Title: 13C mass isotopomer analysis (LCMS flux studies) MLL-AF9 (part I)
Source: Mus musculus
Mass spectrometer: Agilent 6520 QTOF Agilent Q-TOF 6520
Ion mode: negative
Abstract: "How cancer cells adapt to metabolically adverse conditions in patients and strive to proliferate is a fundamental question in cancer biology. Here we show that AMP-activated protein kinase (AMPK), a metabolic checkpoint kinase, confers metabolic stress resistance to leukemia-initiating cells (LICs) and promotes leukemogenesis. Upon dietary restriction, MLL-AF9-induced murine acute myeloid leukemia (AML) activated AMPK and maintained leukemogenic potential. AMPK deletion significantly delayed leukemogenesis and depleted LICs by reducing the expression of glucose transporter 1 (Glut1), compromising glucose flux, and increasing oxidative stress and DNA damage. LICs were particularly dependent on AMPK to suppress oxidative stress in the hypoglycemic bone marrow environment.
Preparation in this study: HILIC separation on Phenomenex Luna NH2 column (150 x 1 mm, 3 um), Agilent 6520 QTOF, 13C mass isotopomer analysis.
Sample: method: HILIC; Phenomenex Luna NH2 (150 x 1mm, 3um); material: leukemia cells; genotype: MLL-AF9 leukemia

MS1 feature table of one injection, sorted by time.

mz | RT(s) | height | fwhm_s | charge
329.092 | 1115 | 2.3e3 | 156 | -
368.999 | 1115 | 1.9e3 | 10 | 1
402.011 | 1115 | 1.7e3 | 9 | -
471.256 | 1115 | 1.5e3 | 237 | -
808.118 | 1115 | 1.3e3 | 11 | 1
372.134 | 1115 | 1.2e3 | 47 | -
444.237 | 1116 | 1.9e3 | 162 | -
195.810 | 1116 | 1.8e3 | 153 | -
208.536 | 1116 | 1.7e3 | 9 | -
431.173 | 1116 | 1.3e3 | 17 | -
333.106 | 1116 | 1.3e3 | 59 | -
522.029 | 1116 | 1.2e3 | 10 | 1
346.070 | 1116 | 1.2e3 | 8 | -
500.020 | 1117 | 4.8e3 | 11 | 1
519.931 | 1117 | 4.0e3 | 8 | 1
230.527 | 1118 | 2.8e3 | 12 | 2
466.079 | 1118 | 1.9e3 | 10 | -
327.025 | 1118 | 1.4e3 | 8 | -
487.280 | 1119 | 4.0e3 | 299 | -
376.943 | 1119 | 2.7e3 | 10 | -
378.950 | 1120 | 3.6e3 | 11 | -
667.260 | 1120 | 1.4e3 | 6 | -
148.862 | 1122 | 3.3e3 | 25 | -
655.830 | 1123 | 3.0e3 | 14 | 1
693.797 | 1123 | 1.7e3 | 12 | 1
170.905 | 1123 | 1.5e3 | 10 | -
585.915 | 1123 | 1.3e3 | 15 | -
430.033 | 1123 | 1.3e3 | 11 | -
547.951 | 1124 | 4.2e3 | 13 | 1
565.929 | 1124 | 3.1e3 | 12 | 1
346.059 | 1124 | 2.4e3 | 13 | -
563.930 | 1124 | 2.1e3 | 13 | 1
134.046 | 1124 | 1.9e3 | 18 | -
429.030 | 1124 | 1.4e3 | 12 | -
527.967 | 1125 | 5.7e3 | 12 | 1
192.957 | 1125 | 4.8e3 | 16 | -
408.010 | 1125 | 2.8e3 | 12 | 1
603.928 | 1125 | 2.4e3 | 9 | -
174.989 | 1125 | 1.9e3 | 22 | -
479.969 | 1125 | 1.8e3 | 11 | -
194.954 | 1125 | 1.8e3 | 17 | -
997.011 | 1125 | 1.4e3 | 28 | -
547.956 | 1126 | 3.5e3 | 10 | 1
601.895 | 1126 | 3.1e3 | 13 | 1
583.912 | 1126 | 2.7e3 | 13 | 1
621.877 | 1126 | 2.3e3 | 12 | 1
691.799 | 1126 | 1.9e3 | 12 | 1
168.912 | 1126 | 1.8e3 | 19 | -
126.904 | 1126 | 1.7e3 | 18 | -
446.029 | 1126 | 1.4e3 | 9 | -
639.859 | 1126 | 1.3e3 | 16 | -
499.948 | 1127 | 1.3e3 | 9 | -
218.006 | 1127 | 1.2e3 | 19 | -
158.924 | 1128 | 4.3e3 | 15 | -
463.971 | 1128 | 2.5e3 | 13 | -
690.001 | 1128 | 1.3e3 | 11 | -
556.889 | 1128 | 1.2e3 | 10 | -
652.045 | 1129 | 3.5e3 | 9 | 1
504.943 | 1129 | 1.5e3 | 14 | -
327.029 | 1129 | 1.4e3 | 29 | -
523.927 | 1129 | 1.3e3 | 10 | -
594.846 | 1130 | 2.4e3 | 14 | 1
173.006 | 1130 | 1.9e3 | 7 | -
485.969 | 1131 | 3.1e3 | 15 | -
486.972 | 1131 | 2.5e3 | 14 | 1
402.993 | 1132 | 3.4e3 | 16 | 1
558.876 | 1132 | 2.5e3 | 13 | 1
522.918 | 1133 | 1.9e3 | 17 | -
527.277 | 1133 | 1.3e3 | 68 | -
330.081 | 1135 | 1.5e3 | 9 | -
499.279 | 1135 | 1.3e3 | 74 | -
315.112 | 1135 | 1.3e3 | 73 | -
460.228 | 1135 | 1.2e3 | 111 | -
515.283 | 1136 | 2.7e3 | 258 | -
249.034 | 1137 | 3.6e3 | 25 | -
360.142 | 1137 | 1.5e3 | 23 | -
136.937 | 1138 | 2.3e3 | 11 | -
330.079 | 1139 | 1.5e3 | 62 | -
389.118 | 1139 | 1.5e3 | 12 | -
766.105 | 1141 | 2.6e3 | 21 | 1
112.896 | 1141 | 2.3e3 | 140 | -
382.547 | 1142 | 1.5e3 | 23 | -
519.269 | 1142 | 1.2e3 | 57 | -
415.176 | 1142 | 1.2e3 | 65 | -
331.103 | 1143 | 2.9e3 | 90 | -
174.951 | 1143 | 1.9e3 | 36 | -
347.090 | 1143 | 1.7e3 | 52 | -
317.093 | 1143 | 1.5e3 | 7 | -
744.089 | 1146 | 2.1e3 | 10 | 1
390.131 | 1146 | 1.2e3 | 10 | -
636.245 | 1147 | 2.0e3 | 25 | -
191.018 | 1147 | 1.2e3 | 52 | -
108.901 | 1150 | 1.8e3 | 79 | -
192.955 | 1150 | 1.4e3 | 4 | -
288.069 | 1150 | 1.4e3 | 20 | -
617.239 | 1152 | 1.6e3 | 34 | -
332.696 | 1152 | 1.2e3 | 35 | -
283.265 | 1153 | 1.5e3 | 7 | -
379.905 | 1153 | 1.4e3 | 10 | -
235.182 | 1153 | 1.2e3 | 20 | -
